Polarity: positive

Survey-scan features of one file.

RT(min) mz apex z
0.70 146.163 3.1e2 1
0.72 109.999 8.1e2 -
0.72 223.985 6.1e2 -
0.72 640.879 4.5e2 1
0.72 182.960 4.1e2 -
0.72 198.937 4.1e2 1
0.72 638.878 3.5e2 -
0.72 112.006 3.4e2 -
0.72 111.010 3.4e2 -
0.72 639.879 3.2e2 -
0.72 382.924 2.6e2 -
0.72 225.986 2.6e2 1
0.72 426.894 2.5e2 -
0.72 224.989 2.3e2 -
0.72 656.854 2.2e2 -
0.72 128.019 2.1e2 -
0.72 654.854 2.0e2 -
0.72 384.922 1.9e2 -
0.72 202.969 1.8e2 -
0.72 410.919 1.8e2 -
0.72 312.913 1.8e2 -
0.72 268.946 1.8e2 -
0.72 125.986 1.7e2 -
0.72 114.988 1.7e2 -
0.72 655.859 1.7e2 -
0.72 540.876 1.7e2 -
0.72 184.960 1.7e2 1
0.72 151.034 1.7e2 -
0.74 114.100 4.0e2 -
0.75 131.126 4.3e2 -
0.75 116.068 3.0e2 -
0.77 320.862 8.0e2 -
0.78 209.007 3.0e2 -
0.79 290.842 2.4e3 -
0.79 292.844 8.3e2 -
0.79 380.761 7.9e2 -
0.79 632.645 6.6e2 -
0.79 542.725 6.3e2 -
0.79 716.607 6.3e2 -
0.79 458.765 5.6e2 -
0.79 718.605 4.7e2 -
0.79 464.723 4.4e2 -
0.79 548.685 4.3e2 -
0.79 544.724 3.4e2 -
0.79 382.760 3.2e2 -
0.79 890.491 2.4e2 -
0.79 460.763 2.3e2 -
0.79 206.880 1.6e3 -
0.79 122.922 1.1e3 -
0.79 208.883 4.5e2 -
0.79 124.923 2.2e2 -
0.80 622.623 2.3e2 -
0.81 251.026 1.8e3 -
0.81 181.960 6.3e2 -
0.81 112.894 6.2e2 -
0.81 253.027 3.4e2 -
0.81 210.971 2.5e2 -
0.82 222.985 1.4e3 -
0.82 222.028 1.8e2 -
0.83 175.111 2.7e3 -
0.83 213.071 8.4e2 -
0.83 296.063 4.9e2 -
0.83 323.936 4.7e2 -
0.83 176.121 4.1e2 -
0.84 185.031 6.2e2 -
0.84 240.864 5.6e2 -
0.84 139.913 4.6e2 -
0.84 543.716 4.3e2 -
0.84 341.814 4.2e2 -
0.84 515.700 2.5e2 -
0.84 545.707 2.1e2 -
0.84 184.072 1.9e2 -
0.85 104.099 6.4e2 -
0.87 219.023 3.7e2 -
0.87 159.074 2.1e2 -
0.87 174.893 1.7e2 -
0.89 455.110 5.6e2 1
0.90 263.012 4.1e2 -
0.90 191.099 2.1e2 -
0.91 382.076 4.4e2 -
0.91 490.172 3.8e2 -
0.91 383.077 3.2e2 -
0.91 1120.183 2.1e2 -
0.92 116.061 1.3e3 -
0.92 458.180 8.6e2 1
0.92 590.165 6.7e2 -
0.92 147.074 5.8e2 -
0.92 148.059 4.4e2 -
0.92 116.382 3.3e2 -
0.92 117.072 2.8e2 -
0.92 543.127 2.5e2 -
0.93 280.081 1.4e3 1
0.93 118.030 1.0e3 -
0.93 244.088 1.0e3 1
0.93 677.072 4.7e2 1
0.93 397.994 3.7e2 1
0.93 972.189 3.7e2 1
0.93 1023.147 3.6e2 1
0.93 639.115 3.0e2 -
0.93 482.102 2.8e2 -
0.93 641.082 2.5e2 -
0.93 757.040 2.4e2 1
0.93 332.131 1.7e2 -
0.94 318.034 1.3e3 -
0.94 778.064 3.6e2 1
0.94 130.048 3.1e2 -
0.94 664.113 2.5e2 1
0.94 320.037 2.2e2 -
0.94 319.042 2.2e2 -
0.96 308.080 1.9e3 -
0.96 705.076 8.5e2 1
0.96 435.946 7.0e2 1
0.96 309.091 4.5e2 -
0.96 179.047 2.2e2 -
0.96 1102.069 1.8e2 -
0.97 346.042 5.1e2 -
0.97 310.089 2.3e2 -
0.97 118.085 1.8e2 -
1.33 118.084 3.1e2 1
1.33 348.063 1.9e2 -
1.48 309.092 7.5e2 -
1.48 179.046 4.9e2 1
1.48 310.086 4.4e2 1
1.48 308.514 2.1e2 -
1.49 308.070 2.3e3 -
1.49 974.205 9.7e2 1
1.49 233.056 2.2e2 1
1.50 705.076 3.1e2 1
1.52 482.102 2.8e2 1
1.54 664.110 1.7e2 -
1.62 318.037 5.0e2 -
1.62 677.069 2.3e2 1
1.62 1052.072 1.9e2 1
1.63 118.028 1.2e3 -
1.63 280.081 1.0e3 1
1.63 639.115 6.6e2 1
1.63 719.071 1.7e2 -
1.64 360.038 3.3e2 -
1.69 332.994 2.0e2 -
1.69 334.001 1.7e2 1
1.84 173.138 1.9e2 -
1.84 332.128 1.1e3 1
1.89 613.153 6.8e2 1
1.89 182.079 3.4e2 1
1.89 484.110 2.8e2 -
1.89 165.052 2.3e2 -
1.89 308.082 2.3e2 -
1.89 307.578 2.3e2 1
1.97 132.098 4.1e2 -
2.01 121.061 4.2e2 1
2.04 147.043 4.2e2 -
2.06 132.098 5.0e2 1
2.17 180.086 2.8e2 -
2.19 124.038 1.6e2 -
2.31 538.122 8.8e2 1
2.36 146.058 1.7e2 1
2.40 209.041 4.3e2 -
2.40 180.063 2.6e2 -
2.40 227.074 2.0e2 -
2.42 192.064 2.3e2 -
2.43 210.069 8.7e2 -
2.43 164.068 3.8e2 -
2.44 514.147 1.8e2 -
2.47 247.125 2.0e2 -
2.52 127.038 1.7e2 -
2.55 310.075 2.6e2 -
2.55 328.085 1.7e2 -
2.55 454.165 2.8e2 -
2.57 120.074 7.3e2 -
2.57 485.206 3.8e2 1
2.57 167.090 2.2e2 -
2.63 158.079 2.4e2 1
2.64 369.993 2.3e2 -
2.65 384.110 3.5e2 1
2.65 155.031 2.1e2 -
2.66 590.052 1.7e2 -
2.70 220.116 2.8e2 -
2.74 125.021 2.5e2 1
2.82 400.139 2.0e2 -
2.82 238.090 1.9e2 -
2.90 192.138 4.5e2 1
3.15 250.145 2.7e2 -
3.22 191.030 4.7e2 -
3.23 188.065 6.9e2 -
3.24 205.094 5.1e2 -
3.35 414.150 3.1e3 -
3.35 862.219 2.3e3 1
3.35 415.162 8.5e2 -
3.35 907.268 6.8e2 -
3.35 416.157 5.5e2 1
3.35 494.112 4.7e2 1
3.35 253.110 4.6e2 -
3.35 381.135 4.5e2 1
3.35 254.104 3.7e2 -
3.35 208.062 3.0e2 -
3.35 942.175 2.6e2 -
3.35 184.114 2.6e2 -
3.35 909.269 2.4e2 -
3.35 987.230 2.3e2 -
3.35 737.213 1.8e2 -
